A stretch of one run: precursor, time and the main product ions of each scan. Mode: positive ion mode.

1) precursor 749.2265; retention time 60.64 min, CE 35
strong (>30%): 271.0870 519.1507
medium (5-30%): 433.0536 501.2479 663.0228
weak (<5%): 705.0292 730.3222 731.3481

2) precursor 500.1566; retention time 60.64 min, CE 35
strong (>30%): 458.7809 464.1817 468.2941 481.3494 482.2003 491.4749
medium (5-30%): 310.2982 345.6704 376.2240 403.9480 416.2709 438.1809 453.6766 454.4304 459.5381 465.0759 469.8117 485.1007

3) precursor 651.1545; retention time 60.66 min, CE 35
strong (>30%): 271.0397 519.1124
medium (5-30%): 565.1222
weak (<5%): 403.0795 433.1901 475.2234 633.2814

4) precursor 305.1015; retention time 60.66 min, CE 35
strong (>30%): 203.0015

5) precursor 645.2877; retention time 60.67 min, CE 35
strong (>30%): 613.2724
medium (5-30%): 522.2610 601.3802 627.4334
weak (<5%): 448.3524 490.3290 595.3461 600.7531

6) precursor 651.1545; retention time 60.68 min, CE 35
strong (>30%): 271.0512 519.1747
medium (5-30%): 272.1147 520.1213 565.1655
weak (<5%): 403.2653 433.0970 475.2300 633.2746

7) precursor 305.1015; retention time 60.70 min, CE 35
strong (>30%): 203.0181

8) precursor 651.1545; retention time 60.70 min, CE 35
strong (>30%): 271.0420 519.1523
medium (5-30%): 272.1561 433.1591 520.1537 565.1417
weak (<5%): 475.1402

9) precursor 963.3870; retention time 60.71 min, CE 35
strong (>30%): 271.1609 301.2390 549.3590 636.2997 715.2237 747.4387 758.8251 829.4031 876.9794 879.8174 881.0588 919.5771 927.8420 944.4980 945.5400 953.9250
medium (5-30%): 520.2380 611.1570

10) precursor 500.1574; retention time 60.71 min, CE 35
strong (>30%): 454.1212 459.1073 482.2676
medium (5-30%): 212.9464 327.0788 335.3469 371.2629 373.1609 417.3832 439.2135 444.8225 454.8578 464.3807 471.2084 472.7837 481.3134 484.5431 490.2348

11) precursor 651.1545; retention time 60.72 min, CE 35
strong (>30%): 271.1304 519.1943
medium (5-30%): 433.0787
weak (<5%): 403.2499 475.1851 565.1212

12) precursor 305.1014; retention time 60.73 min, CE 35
strong (>30%): 203.0129

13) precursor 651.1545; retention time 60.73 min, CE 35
strong (>30%): 271.1057 519.1557
medium (5-30%): 272.1721 520.1425 565.1516
weak (<5%): 403.1700 433.0409 475.1588 633.2199

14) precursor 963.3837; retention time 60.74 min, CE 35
strong (>30%): 301.1313 481.6598 573.9741 877.5251 893.5948 901.9205 944.2463 945.1267
medium (5-30%): 519.1391 637.5237 702.5016 755.5993 832.9562 844.6238 853.7975 918.7705 927.5316 946.1808

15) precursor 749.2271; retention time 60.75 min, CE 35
strong (>30%): 271.0576 519.2236
medium (5-30%): 433.1367 663.2543
weak (<5%): 313.1142 475.2283 501.2814 730.7861 731.4684

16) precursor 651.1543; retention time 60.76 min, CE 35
strong (>30%): 271.1040 519.1712
medium (5-30%): 433.2162
weak (<5%): 403.2231 475.3253 565.1452 633.3404

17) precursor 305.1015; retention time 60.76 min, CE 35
strong (>30%): 203.0118

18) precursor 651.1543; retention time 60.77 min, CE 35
strong (>30%): 271.0861 519.1863
medium (5-30%): 272.1887 520.2273 565.1295
weak (<5%): 433.1754 475.1944

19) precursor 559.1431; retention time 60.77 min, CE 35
strong (>30%): 514.2343 540.3416 541.3017
medium (5-30%): 186.9705 350.8473 369.1941 379.3460 424.4481 450.2345 467.1519 476.9927 513.3077 515.4756 521.2115 525.6566 536.5559 542.3801 549.9550

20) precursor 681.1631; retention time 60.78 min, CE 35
strong (>30%): 301.0912 549.1523
medium (5-30%): 286.1230 595.0988 663.3205
weak (<5%): 258.1837 433.2029 463.1711 505.2492 637.1798 662.3946

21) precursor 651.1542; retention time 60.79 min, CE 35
strong (>30%): 271.1101 519.2530
medium (5-30%): 433.2094 565.0912
weak (<5%): 475.2075

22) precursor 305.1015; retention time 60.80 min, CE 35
strong (>30%): 203.0245

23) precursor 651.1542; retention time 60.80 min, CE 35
strong (>30%): 271.0714 519.1547
medium (5-30%): 272.1401 520.1636 565.1791
weak (<5%): 403.2299 433.1089 475.1127 633.3277

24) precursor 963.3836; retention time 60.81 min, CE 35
strong (>30%): 475.8467 519.1179 520.2786 549.2343 603.2409 611.5175 644.2906 793.7726 831.5624 919.6570 944.4985 945.5089 949.4797
medium (5-30%): 572.8197 579.5268 697.4521 750.1174 930.1522

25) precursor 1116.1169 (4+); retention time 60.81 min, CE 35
strong (>30%): 704.9089 1526.4357
medium (5-30%): 590.4323 866.8486 996.9399 1018.1864 1053.4709 1055.7169 1063.3536 1082.6685 1097.6914 1099.3284 1145.0164 1372.0571 1463.1254 1519.0121 1527.3910 1582.8903

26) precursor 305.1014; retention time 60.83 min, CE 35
strong (>30%): 203.0014

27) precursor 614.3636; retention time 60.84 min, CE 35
strong (>30%): 569.6243 570.3782 596.3729
medium (5-30%): 448.9157 450.0737 455.0015 478.1737 490.4806 534.4210 537.2087 541.3593 553.8443 566.3691 577.8948 578.5335 587.4666 595.3544 602.6360

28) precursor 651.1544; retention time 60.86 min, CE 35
strong (>30%): 271.0512 519.2005
medium (5-30%): 433.0923 565.2507
weak (<5%): 475.1650 501.1974

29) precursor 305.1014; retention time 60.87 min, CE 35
strong (>30%): 202.9906

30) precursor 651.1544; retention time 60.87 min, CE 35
strong (>30%): 271.1042 519.1424
medium (5-30%): 272.1299 520.2696 565.1376
weak (<5%): 403.2058 433.0941 475.1572 566.1745

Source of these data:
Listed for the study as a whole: Petroselinum crispum, blank sample
Acquired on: LTQ-FT (Thermo Fisher Scientific)
This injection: tissue: shoot; cultivar: Paramount; treatment: cultivation shelf grown; organism: Petroselinum crispum
Project: LC-MS analysis of parsley
